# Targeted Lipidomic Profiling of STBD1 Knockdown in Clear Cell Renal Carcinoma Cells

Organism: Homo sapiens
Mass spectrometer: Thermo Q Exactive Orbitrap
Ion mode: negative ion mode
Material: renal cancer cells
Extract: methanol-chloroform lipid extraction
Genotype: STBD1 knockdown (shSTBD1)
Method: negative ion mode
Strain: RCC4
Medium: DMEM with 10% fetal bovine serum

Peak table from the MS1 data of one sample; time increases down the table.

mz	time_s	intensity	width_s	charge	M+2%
491.3598	579	3.2e4	8	-	-
253.4047	579	2.8e4	6	-	-
210.9494	579	2.5e4	8	-	-
1034.5536	581	1.4e5	15	1	-
877.5810	581	1.1e5	13	1	-
936.6633	581	7.6e4	6	-	-
800.5573	581	6.4e4	10	-	-
248.9621	581	4.4e4	11	-	-
945.5708	581	3.6e4	8	-	-
1096.5222	581	3.5e4	8	-	-
283.2645	581	2.7e4	10	-	-
726.5889	583	1.1e5	6	-	-
754.5392	583	8.5e4	15	1	-
886.5619	583	7.4e4	6	-	-
968.5740	583	6.8e4	15	-	-
864.6357	583	6.3e4	10	1	-
860.5045	583	6.2e4	6	-	-
890.5499	583	5.3e4	10	-	-
862.5971	584	9.1e4	8	1	-
1476.1011	584	6.0e4	7	1	-
802.5967	584	5.0e4	23	-	-
988.4729	584	4.0e4	7	-	-
826.5973	584	3.2e4	20	-	-
275.8794	584	2.6e4	8	-	-
813.5842	584	2.5e4	8	-	-
920.4867	586	1.4e5	7	1	-
774.4832	586	1.2e5	10	1	-
1502.1173	586	1.2e5	15	1	44
846.4816	586	5.0e4	10	-	-
914.4691	586	4.7e4	7	-	-
1570.1045	586	4.2e4	13	1	-
1639.0969	586	2.9e4	8	-	-
243.1237	586	2.4e4	86	-	-
215.0922	586	1.9e4	15	-	-
327.2177	586	1.8e4	20	-	-
849.5861	588	4.8e4	8	-	-
753.5554	588	4.4e4	8	-	-
295.2280	588	3.5e4	39	-	-
1460.0709	589	1.4e5	7	1	47
777.5616	589	1.1e5	8	-	-
1484.0655	589	8.7e4	7	-	-
970.5024	589	7.7e4	10	1	-
1482.0535	589	6.1e4	6	1	-
271.1916	589	4.5e4	37	-	-
1554.1410	589	4.1e4	8	-	-
964.4865	589	3.3e4	13	-	-
853.6441	589	3.3e4	10	-	-
241.1443	589	3.3e4	52	-	-
754.5039	589	2.9e4	6	-	-
1532.0673	591	1.5e5	6	1	58
1528.1332	591	1.1e5	10	1	51
824.4987	591	9.5e4	10	-	-
842.4669	591	8.7e4	13	-	-
851.5171	591	8.6e4	6	-	-
719.6486	591	8.1e4	5	-	-
1536.0991	591	5.7e4	6	1	-
896.4989	591	5.4e4	8	-	-
1601.0563	591	3.3e4	6	-	-
281.2489	591	3.2e4	18	-	-
281.2124	591	2.1e4	18	-	-
872.4983	593	1.3e5	11	1	-
741.5392	593	1.0e5	6	-	-
843.4681	593	8.2e4	10	-	-
826.5008	593	7.4e4	10	-	-
1576.0531	593	6.6e4	8	1	-
928.5321	593	5.6e4	7	-	-
713.5325	593	5.4e4	18	-	-
840.5127	593	5.4e4	10	-	-
1008.4703	593	5.2e4	10	-	-
1596.1170	593	4.1e4	10	1	-
211.1336	593	3.4e4	55	-	-
856.5227	593	3.1e4	16	-	-
229.1806	593	2.5e4	62	-	-
225.1129	593	1.9e4	99	-	-
827.5185	594	1.5e5	10	1	-
940.4842	594	1.1e5	13	1	-
868.4860	594	1.1e5	13	1	33
1001.4541	594	4.5e4	12	-	-
924.5053	594	4.5e4	8	-	-
267.1966	594	2.5e4	63	-	-
903.5973	596	1.2e5	8	1	-
1014.4875	596	9.2e4	15	1	-
727.5479	596	7.9e4	10	-	-
936.4738	596	5.6e4	13	1	-
421.2266	596	4.0e4	10	-	-
1303.7867	597	1.0e5	6	-	-
1082.4753	597	3.7e4	8	-	-
210.9492	597	2.8e4	26	-	-
819.7338	599	1.4e5	8	1	39
943.7399	599	1.3e5	7	1	-
673.4145	599	1.3e5	7	-	-
581.5268	599	1.3e5	8	1	-
683.4429	599	1.1e5	7	-	-
846.7536	599	9.9e4	7	-	-
628.5526	599	7.1e4	7	-	-
688.5283	599	6.3e4	10	1	-
832.7040	599	5.5e4	7	-	-
339.2330	599	4.3e4	101	-	-
1532.8827	599	4.2e4	6	-	-
675.4124	599	4.1e4	7	-	-
1008.5376	599	3.9e4	23	1	-
898.5402	599	3.3e4	11	1	-
344.1356	599	3.3e4	29	-	-
215.8681	599	3.2e4	39	-	-
897.7503	599	3.2e4	6	-	-
790.5542	599	3.0e4	10	-	-
1060.5710	599	2.9e4	13	-	-
231.8709	599	2.6e4	57	-	-
609.5266	599	2.6e4	7	-	-
275.8795	599	2.5e4	52	-	-
738.5448	601	1.0e5	11	1	18
830.5551	601	9.7e4	10	1	-
299.2593	601	4.7e4	34	-	-
714.5422	601	3.0e4	21	-	-
473.3059	601	3.0e4	46	-	-
747.5682	601	2.9e4	19	-	-
446.9061	601	2.4e4	23	-	-
847.5824	601	2.2e4	13	-	-
712.5288	602	1.3e5	19	-	-
832.5052	602	1.1e5	10	1	-
770.5626	602	6.7e4	11	-	-
837.5457	602	5.3e4	11	-	-
900.4915	602	5.2e4	8	-	-
859.5223	602	5.1e4	7	-	-
904.5014	602	4.9e4	7	-	-
844.7226	602	4.0e4	8	-	-
1114.4812	602	3.3e4	8	-	-
306.9377	602	2.9e4	73	-	-
810.6574	602	2.5e4	8	-	-
846.5788	602	2.5e4	11	-	-
806.5332	602	2.0e4	13	-	-
914.5662	602	1.8e4	8	-	-
966.5243	602	1.7e4	8	-	-
257.9389	602	1.6e4	16	-	-
978.5068	604	1.5e5	8	1	-
924.5954	604	1.4e5	15	1	-
1046.4937	604	6.0e4	10	1	-
992.5840	604	5.9e4	11	1	-
972.4877	604	5.0e4	8	-	-
968.4778	604	4.2e4	8	-	-
803.5645	604	2.7e4	10	-	-
250.9813	604	2.5e4	18	-	-
956.5117	604	2.0e4	11	-	-
239.1650	604	1.8e4	18	-	-
809.5057	604	1.7e4	8	-	-
954.5663	605	1.4e5	13	1	-
792.5191	605	9.0e4	7	1	-
924.5548	605	6.3e4	13	1	-
1022.5529	605	5.8e4	13	1	-
808.5630	605	5.6e4	11	1	57
800.5594	605	4.9e4	8	-	-
701.5118	605	4.1e4	11	-	-
876.5503	605	4.1e4	15	-	-
860.5030	605	3.7e4	11	-	-
812.6565	605	3.1e4	10	-	-
265.8509	605	2.2e4	16	-	-
992.5396	605	2.2e4	8	-	-
299.2230	605	1.9e4	37	-	-
378.1534	605	1.7e4	16	-	-
299.9607	605	1.6e4	15	-	-
295.1818	605	1.4e4	18	-	-
912.5952	607	1.5e5	11	1	22
838.5960	607	1.0e5	11	1	-
980.5808	607	6.3e4	11	1	-
892.6439	607	5.0e4	16	1	-
934.6154	607	3.3e4	11	-	-
883.5873	607	2.8e4	11	-	-
944.5368	607	2.4e4	8	-	-
1048.5688	607	2.4e4	13	-	-
950.5683	607	2.2e4	16	-	-
951.6147	607	2.0e4	10	-	-
847.5487	607	1.9e4	15	-	-
974.5662	607	1.8e4	13	-	-
289.1294	607	1.7e4	16	-	-
842.5958	609	1.3e5	7	-	-
1124.7307	609	6.1e4	7	-	-
704.5607	609	5.0e4	11	1	-
1534.8975	609	4.7e4	10	-	-
890.5274	609	3.4e4	13	-	-
1036.5313	609	3.3e4	10	1	-
610.5417	609	3.2e4	13	-	-
958.5174	609	2.5e4	11	-	-
933.5716	609	1.8e4	10	-	-
227.1649	609	1.7e4	16	-	-
900.5550	610	1.5e5	13	1	22
613.5165	610	1.1e5	7	-	-
865.5815	610	1.1e5	7	1	-
850.6415	610	9.2e4	7	1	-
316.9480	610	9.0e4	26	-	-
968.5423	610	7.4e4	10	1	34
378.9184	610	3.9e4	28	-	-
452.9231	610	3.3e4	21	-	-
894.5398	610	2.1e4	8	-	-
362.9404	610	2.0e4	11	-	-
327.2178	610	1.8e4	39	-	-
514.8933	610	1.8e4	13	-	-
382.2834	610	1.8e4	11	-	-
233.9303	610	1.5e4	11	-	-
299.0023	610	1.5e4	13	-	-
1440.8952	612	1.4e5	6	1	-
980.5215	612	1.0e5	10	1	-
959.5840	612	5.5e4	8	1	-
601.5167	612	4.8e4	6	-	-
882.5843	612	4.6e4	15	-	-
974.5041	612	4.0e4	6	-	-
306.9193	612	2.6e4	23	-	-
241.9461	612	2.3e4	78	-	-
822.5387	614	4.3e4	11	-	-
1048.5084	614	3.8e4	10	1	-
861.5410	614	3.4e4	6	-	-
972.5618	614	2.1e4	11	-	-
906.5818	614	1.9e4	11	-	-
209.0816	614	1.6e4	26	-	-
780.5678	615	1.6e5	13	1	42
994.5586	615	1.5e5	11	1	22
730.5756	615	1.2e5	11	1	-
916.5421	615	8.6e4	10	1	43
361.1635	615	7.4e4	16	-	-
1062.5459	615	6.3e4	10	1	-
704.5233	615	6.2e4	11	-	-
988.5417	615	4.5e4	8	1	-
870.5624	615	4.3e4	11	-	-
984.5299	615	4.0e4	10	1	-
920.5551	615	3.7e4	11	1	-
1522.1574	615	3.3e4	18	1	-
1130.5321	615	3.2e4	10	-	-
248.9866	615	3.1e4	21	-	-
1052.5161	615	2.8e4	11	-	-
1042.4912	615	2.2e4	6	-	-
904.5736	615	2.2e4	15	-	-
377.2728	615	2.1e4	52	-	-
1011.5476	615	2.0e4	6	-	-
309.1712	615	1.9e4	18	-	-
371.9009	615	1.8e4	18	-	-
255.1966	615	1.8e4	13	-	-
221.0816	615	1.3e4	18	-	-
1176.7625	617	1.5e5	8	1	25
1237.8142	617	1.4e5	6	1	-
848.5550	617	1.1e5	13	1	47
792.5534	617	1.1e5	11	1	-
742.5017	617	9.3e4	8	1	-
790.6727	617	3.4e4	8	-	-
808.5907	617	2.9e4	6	-	-
943.5584	617	2.3e4	10	-	-
285.9086	617	2.3e4	20	-	-
1056.5280	617	2.3e4	10	-	-
1117.4995	617	1.9e4	10	-	-
884.5995	618	1.3e5	21	1	-
904.5305	618	8.3e4	10	1	-
786.6107	618	7.5e4	6	1	-
952.5868	618	6.2e4	10	-	-
908.6007	618	5.9e4	11	1	-
225.8970	618	3.6e4	29	-	-
826.5141	618	2.9e4	11	-	-
623.5319	618	2.0e4	8	-	-
1365.9744	618	2.0e4	10	-	-
801.5732	620	1.1e5	8	-	-
301.1662	620	7.3e4	10	-	-
1446.1265	620	7.3e4	8	1	-
866.5144	620	6.9e4	8	-	-
972.4772	620	6.6e4	15	1	-
894.4636	620	4.8e4	11	-	-
1040.4652	620	3.5e4	13	-	-
283.2644	620	2.9e4	60	-	-
341.2697	620	2.0e4	37	-	-
213.0766	620	1.8e4	29	-	-
1402.0637	622	9.9e4	8	1	53
830.4873	622	8.5e4	12	1	-
1424.0482	622	7.5e4	8	1	-
1452.8936	622	7.5e4	8	1	-
898.4745	622	6.9e4	11	1	-
800.4547	622	6.6e4	8	-	-
655.3503	622	6.4e4	6	-	-
870.6236	622	5.5e4	13	-	-
966.4607	622	4.6e4	12	-	-
281.2492	622	3.3e4	10	-	-
1514.1174	622	3.3e4	8	-	-
815.5146	622	3.1e4	8	-	-
820.4838	622	3.1e4	10	-	-
289.8856	622	2.2e4	58	-	-
934.5007	622	2.1e4	7	-	-
265.8506	622	1.5e4	16	-	-
1452.0792	623	1.5e5	6	1	40
954.5059	623	1.4e5	11	1	-
808.5021	623	1.2e5	10	1	40
785.5074	623	1.1e5	13	1	-
826.4751	623	8.7e4	13	1	38
1474.0615	623	7.9e4	6	1	52
880.5024	623	6.9e4	8	1	57
700.4779	623	6.0e4	6	-	-
338.1975	623	4.6e4	45	-	-
749.4335	623	3.5e4	6	-	-
1496.1414	623	3.5e4	10	1	-
959.4419	623	3.1e4	8	-	-
814.5097	623	3.1e4	10	-	-
259.3489	623	3.0e4	10	-	-
1451.0632	623	2.8e4	7	-	-
239.2093	623	2.7e4	8	-	-
892.5297	623	2.6e4	24	-	-
906.6228	623	2.4e4	13	-	-
255.8221	623	2.2e4	16	-	-
269.1393	623	1.8e4	11	-	-
222.1576	623	1.6e4	20	-	-
200.9398	623	1.4e4	10	-	-
988.6944	625	9.2e4	5	1	-
1502.0901	625	8.4e4	7	1	44
1478.0946	625	7.0e4	7	1	-
824.5429	625	6.8e4	15	1	-
876.4898	625	6.7e4	11	1	37
1500.0768	625	6.2e4	5	-	-
1022.4938	625	4.5e4	11	-	-
948.4895	625	4.1e4	10	-	-
1428.0796	625	4.0e4	11	1	-
895.4666	625	3.9e4	11	1	-
1016.4753	625	2.7e4	10	-	-
227.0923	625	2.7e4	79	-	-
970.4914	625	2.2e4	23	-	-
485.3486	625	1.8e4	11	-	-
792.5698	625	1.7e4	11	-	-
359.2077	625	1.5e4	15	-	-
272.2312	625	1.5e4	26	-	-
835.5223	627	8.9e4	10	-	-
834.5156	627	7.2e4	10	-	-
980.5230	627	6.6e4	8	-	-
221.8422	627	5.1e4	23	-	-
784.5030	627	4.7e4	10	-	-
944.4783	627	4.3e4	8	-	-
902.5023	627	3.1e4	8	-	-
861.5374	627	3.1e4	6	-	-
1090.4804	627	2.8e4	8	-	-
962.4494	627	2.4e4	11	-	-
921.4795	627	2.2e4	11	-	-
217.8652	627	2.1e4	34	-	-
756.5896	627	2.0e4	13	-	-
225.1493	627	1.9e4	28	-	-
267.8481	627	1.7e4	15	-	-
862.5186	628	1.4e5	12	1	19
629.4812	628	1.1e5	6	-	-
1249.8149	628	1.1e5	6	-	-
930.5058	628	7.8e4	10	1	39
229.8739	628	6.9e4	60	-	-
852.4884	628	3.4e4	13	1	-
744.5155	628	3.3e4	15	-	-
856.5029	628	3.0e4	8	-	-
998.4913	628	2.9e4	10	-	-
924.4909	628	2.8e4	5	-	-
257.8192	628	1.8e4	23	-	-
934.6545	630	1.0e5	11	1	-
830.6483	630	7.1e4	19	-	-
976.6268	630	4.5e4	13	-	-
279.8566	630	2.8e4	37	-	-
325.8624	630	2.4e4	31	-	-
229.9203	630	2.1e4	31	-	-
512.1665	630	2.1e4	10	-	-
446.9061	630	1.9e4	8	-	-
255.1239	630	1.5e4	18	-	-
206.9421	630	1.4e4	11	-	-
838.5182	631	1.5e5	10	1	12
906.5088	631	8.0e4	13	1	-
975.4996	631	3.5e4	6	-	-
1078.5400	631	3.1e4	11	-	-
306.9194	631	2.8e4	6	-	-
1020.5737	631	2.4e4	7	-	-
740.5567	631	1.9e4	16	-	-
942.5666	633	1.6e5	10	1	19
1014.7100	633	1.4e5	11	1	-
655.4967	633	7.7e4	8	1	-
1010.5540	633	7.0e4	8	1	-
798.5608	633	5.0e4	10	-	-
760.5047	633	4.4e4	6	-	-
864.5506	633	4.3e4	6	-	-
1082.6973	633	4.1e4	8	-	-
871.6204	633	3.8e4	19	-	-
797.5658	633	3.7e4	8	-	-
255.1966	633	2.5e4	13	-	-
936.5507	633	2.2e4	6	-	-
787.5214	633	2.1e4	6	-	-
888.5338	635	1.1e5	8	1	-
956.5218	635	5.7e4	10	-	-
810.5241	635	4.4e4	15	-	-
1490.1511	635	4.1e4	10	1	-
1608.1554	635	2.6e4	10	-	-
878.5094	635	2.5e4	19	-	-
215.0922	635	2.1e4	83	-	-
241.1079	635	2.0e4	24	-	-
207.9307	635	1.6e4	14	-	-
214.1445	635	1.4e4	11	-	-
253.1444	635	1.3e4	13	-	-
816.5761	636	1.2e5	16	1	-
846.5632	636	1.2e5	10	1	-
842.5911	636	7.5e4	18	1	-
796.5419	636	6.4e4	19	-	-
988.6931	636	6.3e4	8	-	-
914.5500	636	4.6e4	10	1	-
1166.5273	636	3.2e4	19	-	-
1159.5102	636	2.8e4	15	-	-
1558.1427	636	2.7e4	10	-	-
248.8101	636	2.3e4	16	-	-
1015.5751	636	2.2e4	15	-	-
1082.5593	636	2.1e4	18	1	-
